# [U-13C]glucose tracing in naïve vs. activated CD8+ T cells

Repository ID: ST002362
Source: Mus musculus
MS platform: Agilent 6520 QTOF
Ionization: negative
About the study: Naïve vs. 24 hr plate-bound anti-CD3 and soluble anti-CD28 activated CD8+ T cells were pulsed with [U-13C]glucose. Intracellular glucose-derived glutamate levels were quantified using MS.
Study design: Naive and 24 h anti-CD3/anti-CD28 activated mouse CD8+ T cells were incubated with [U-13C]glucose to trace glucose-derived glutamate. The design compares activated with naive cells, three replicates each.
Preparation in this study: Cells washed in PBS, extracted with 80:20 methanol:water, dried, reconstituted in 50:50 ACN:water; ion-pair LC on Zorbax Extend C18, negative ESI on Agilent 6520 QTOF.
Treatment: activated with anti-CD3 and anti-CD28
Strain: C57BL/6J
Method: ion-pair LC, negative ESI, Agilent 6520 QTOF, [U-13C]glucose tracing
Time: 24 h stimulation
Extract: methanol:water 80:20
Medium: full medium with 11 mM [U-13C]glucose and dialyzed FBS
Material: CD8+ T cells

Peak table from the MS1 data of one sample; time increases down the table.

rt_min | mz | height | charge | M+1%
0.27 | 209.005 | 1.8e3 | - | -
0.27 | 265.000 | 1.4e3 | - | -
0.28 | 303.006 | 1.2e3 | - | -
0.28 | 309.005 | 1.9e3 | - | -
0.28 | 307.005 | 1.4e3 | - | -
0.28 | 317.003 | 1.2e3 | - | -
0.29 | 419.018 | 1.3e3 | - | -
0.30 | 373.011 | 1.6e3 | - | -
0.30 | 321.005 | 1.3e3 | - | -
0.30 | 455.014 | 1.4e3 | - | -
0.31 | 294.997 | 1.3e3 | - | -
0.31 | 361.006 | 1.5e3 | - | -
0.32 | 325.006 | 1.3e3 | - | -
0.33 | 281.001 | 1.3e3 | - | -
0.33 | 264.995 | 1.3e3 | - | -
0.33 | 357.006 | 1.5e3 | - | -
0.33 | 187.047 | 1.5e3 | - | -
0.34 | 379.002 | 1.2e3 | - | -
0.34 | 355.015 | 1.7e3 | - | -
0.34 | 351.008 | 1.5e3 | - | -
0.35 | 439.015 | 1.3e3 | - | -
0.35 | 431.010 | 1.2e3 | - | -
0.36 | 268.997 | 1.3e3 | - | -
0.36 | 373.006 | 1.7e3 | - | -
0.36 | 377.005 | 1.3e3 | - | -
0.36 | 319.006 | 1.2e3 | - | -
0.36 | 223.009 | 1.2e3 | - | -
0.38 | 355.015 | 1.6e3 | - | -
0.38 | 339.006 | 1.4e3 | - | -
0.38 | 417.015 | 1.2e3 | - | -
0.39 | 369.007 | 1.2e3 | - | -
0.39 | 355.013 | 1.7e3 | - | -
0.39 | 327.002 | 1.2e3 | - | -
0.40 | 361.003 | 1.5e3 | - | -
0.40 | 305.012 | 1.4e3 | - | -
0.40 | 455.016 | 1.2e3 | - | -
0.41 | 277.001 | 1.6e3 | - | -
0.41 | 269.002 | 1.2e3 | - | -
0.42 | 309.001 | 1.8e3 | - | -
0.42 | 393.007 | 1.5e3 | - | -
0.42 | 289.009 | 1.2e3 | - | -
0.42 | 401.015 | 1.4e3 | - | -
0.42 | 375.011 | 1.4e3 | - | -
0.42 | 329.003 | 1.2e3 | - | -
0.43 | 241.011 | 1.8e3 | - | -
0.43 | 327.001 | 1.3e3 | - | -
0.43 | 379.006 | 1.2e3 | - | -
0.44 | 264.997 | 1.6e3 | - | -
0.44 | 307.005 | 1.3e3 | - | -
0.44 | 294.999 | 1.2e3 | - | -
0.44 | 385.008 | 1.2e3 | - | -
0.45 | 357.008 | 1.6e3 | - | -
0.45 | 335.006 | 1.2e3 | - | -
0.47 | 437.017 | 1.3e3 | - | -
0.47 | 187.045 | 1.4e3 | - | -
0.47 | 321.008 | 1.3e3 | - | -
0.48 | 287.007 | 1.2e3 | - | -
0.48 | 287.004 | 1.3e3 | - | -
0.49 | 413.011 | 1.2e3 | - | -
0.49 | 337.015 | 1.5e3 | - | -
0.50 | 241.007 | 1.8e3 | - | -
0.50 | 269.001 | 1.5e3 | - | -
0.50 | 252.999 | 1.2e3 | - | -
0.50 | 323.010 | 1.8e3 | - | -
0.50 | 339.009 | 1.5e3 | - | -
0.50 | 218.994 | 1.3e3 | - | -
0.50 | 301.007 | 1.2e3 | - | -
0.50 | 341.008 | 1.7e3 | - | -
0.51 | 333.010 | 1.2e3 | - | -
0.51 | 307.004 | 1.5e3 | - | -
0.51 | 369.012 | 1.2e3 | - | -
0.51 | 327.005 | 1.2e3 | - | -
0.52 | 325.004 | 1.3e3 | - | -
0.52 | 435.015 | 1.2e3 | - | -
0.52 | 263.000 | 1.2e3 | - | -
0.52 | 309.004 | 1.7e3 | - | -
0.52 | 278.997 | 1.2e3 | - | -
0.53 | 162.993 | 1.6e3 | - | -
0.53 | 351.007 | 1.2e3 | - | -
0.54 | 273.016 | 1.4e3 | - | -
0.54 | 281.000 | 1.3e3 | - | -
0.55 | 403.014 | 1.2e3 | - | -
0.55 | 194.992 | 3.0e3 | - | -
0.55 | 301.006 | 1.3e3 | - | -
0.55 | 319.004 | 1.2e3 | - | -
0.56 | 225.002 | 1.2e3 | - | -
0.56 | 359.005 | 1.3e3 | - | -
0.56 | 385.002 | 1.2e3 | - | -
0.56 | 419.016 | 1.2e3 | - | -
0.57 | 289.011 | 1.5e3 | - | -
0.57 | 257.000 | 1.2e3 | - | -
0.58 | 339.008 | 1.5e3 | - | -
0.58 | 321.013 | 1.3e3 | - | -
0.58 | 373.010 | 1.9e3 | - | -
0.58 | 247.001 | 1.3e3 | - | -
0.58 | 325.008 | 1.3e3 | - | -
0.59 | 281.004 | 1.2e3 | - | -
0.60 | 393.008 | 1.3e3 | - | -
0.61 | 437.016 | 1.2e3 | - | -
0.61 | 357.006 | 1.4e3 | - | -
0.61 | 307.003 | 1.4e3 | - | -
0.61 | 387.013 | 1.2e3 | - | -
0.61 | 241.009 | 1.7e3 | - | -
0.61 | 337.013 | 1.2e3 | - | -
0.63 | 453.018 | 1.2e3 | - | -
0.63 | 273.013 | 1.2e3 | - | -
0.64 | 375.009 | 1.4e3 | - | -
0.64 | 317.011 | 1.2e3 | - | -
0.65 | 180.989 | 1.3e3 | - | -
0.65 | 405.017 | 1.3e3 | - | -
0.65 | 305.011 | 1.2e3 | - | -
0.66 | 269.003 | 1.2e3 | - | -
0.66 | 381.011 | 1.2e3 | - | -
0.67 | 379.005 | 1.5e3 | - | -
0.69 | 341.008 | 1.6e3 | - | -
0.69 | 337.015 | 1.3e3 | - | -
0.69 | 419.020 | 1.2e3 | - | -
0.70 | 391.007 | 1.4e3 | - | -
0.71 | 241.007 | 1.6e3 | - | -
0.71 | 437.020 | 1.2e3 | - | -
0.72 | 487.020 | 1.2e3 | - | -
0.72 | 307.008 | 1.5e3 | - | -
0.73 | 294.998 | 1.2e3 | - | -
0.73 | 351.009 | 1.2e3 | - | -
0.73 | 439.018 | 1.2e3 | - | -
0.74 | 291.011 | 1.6e3 | - | -
0.74 | 273.016 | 1.3e3 | - | -
0.74 | 357.011 | 1.3e3 | - | -
0.75 | 268.998 | 1.5e3 | - | -
0.75 | 162.989 | 1.2e3 | - | -
0.75 | 187.041 | 1.2e3 | - | -
0.75 | 241.009 | 1.7e3 | - | -
0.75 | 453.011 | 1.2e3 | - | -
0.76 | 264.996 | 1.3e3 | - | -
0.76 | 455.013 | 1.3e3 | - | -
0.76 | 321.011 | 1.2e3 | - | -
0.76 | 423.014 | 1.2e3 | - | -
0.76 | 230.997 | 1.2e3 | - | -
0.77 | 180.991 | 1.4e3 | - | -
0.77 | 339.010 | 1.2e3 | - | -
0.78 | 339.205 | 2.3e3 | 1 | 24
0.78 | 291.009 | 1.7e3 | - | -
0.78 | 393.010 | 1.3e3 | - | -
0.79 | 323.012 | 1.7e3 | - | -
0.79 | 187.047 | 1.5e3 | - | -
0.80 | 305.011 | 1.3e3 | - | -
0.80 | 96.968 | 1.2e3 | - | -
0.80 | 130.993 | 1.6e3 | - | -
0.80 | 373.009 | 1.4e3 | - | -
0.80 | 325.189 | 4.0e3 | - | -
0.80 | 373.014 | 1.2e3 | - | -
0.81 | 393.005 | 1.2e3 | - | -
0.81 | 357.006 | 1.3e3 | - | -
0.82 | 343.008 | 1.5e3 | - | -
0.82 | 311.173 | 3.5e3 | 1 | 19
0.82 | 162.994 | 1.2e3 | - | -
0.83 | 323.010 | 1.5e3 | - | -
0.84 | 180.987 | 1.2e3 | - | -
0.84 | 241.010 | 1.5e3 | - | -
0.86 | 187.047 | 1.4e3 | - | -
0.86 | 379.001 | 1.2e3 | - | -
0.89 | 180.991 | 1.4e3 | - | -
0.90 | 244.993 | 1.7e3 | - | -
0.93 | 180.987 | 1.3e3 | - | -
0.93 | 275.170 | 1.3e3 | - | -
0.93 | 357.007 | 1.2e3 | - | -
0.94 | 297.156 | 1.2e3 | - | -
0.94 | 209.005 | 1.5e3 | - | -
0.94 | 309.005 | 1.3e3 | - | -
0.94 | 341.007 | 1.3e3 | - | -
0.96 | 244.996 | 1.5e3 | - | -
0.96 | 323.011 | 1.3e3 | - | -
0.96 | 277.001 | 1.4e3 | - | -
0.97 | 160.843 | 1.2e3 | - | -
0.98 | 265.000 | 1.2e3 | - | -
0.99 | 253.004 | 1.2e3 | - | -
0.99 | 259.006 | 1.6e3 | - | -
1.03 | 117.019 | 1.2e3 | - | -
1.06 | 323.008 | 1.2e3 | - | -
1.06 | 355.013 | 1.3e3 | - | -
1.07 | 339.006 | 1.2e3 | - | -
1.08 | 170.945 | 2.5e3 | - | -
1.08 | 187.048 | 1.5e3 | - | -
1.08 | 419.016 | 1.2e3 | - | -
1.08 | 417.014 | 1.2e3 | - | -
1.09 | 341.010 | 1.3e3 | - | -
1.09 | 341.003 | 1.2e3 | - | -
1.12 | 373.005 | 1.5e3 | - | -
1.12 | 381.006 | 1.2e3 | - | -
1.13 | 339.005 | 1.3e3 | - | -
1.13 | 391.003 | 1.2e3 | - | -
1.14 | 337.017 | 1.3e3 | - | -
1.14 | 325.009 | 1.2e3 | - | -
1.15 | 331.008 | 1.2e3 | - | -
1.15 | 268.997 | 1.2e3 | - | -
1.15 | 385.004 | 1.3e3 | - | -
1.17 | 180.985 | 1.2e3 | - | -
1.19 | 373.009 | 1.3e3 | - | -
1.19 | 384.942 | 1.4e3 | - | -
1.20 | 134.865 | 1.7e3 | - | -
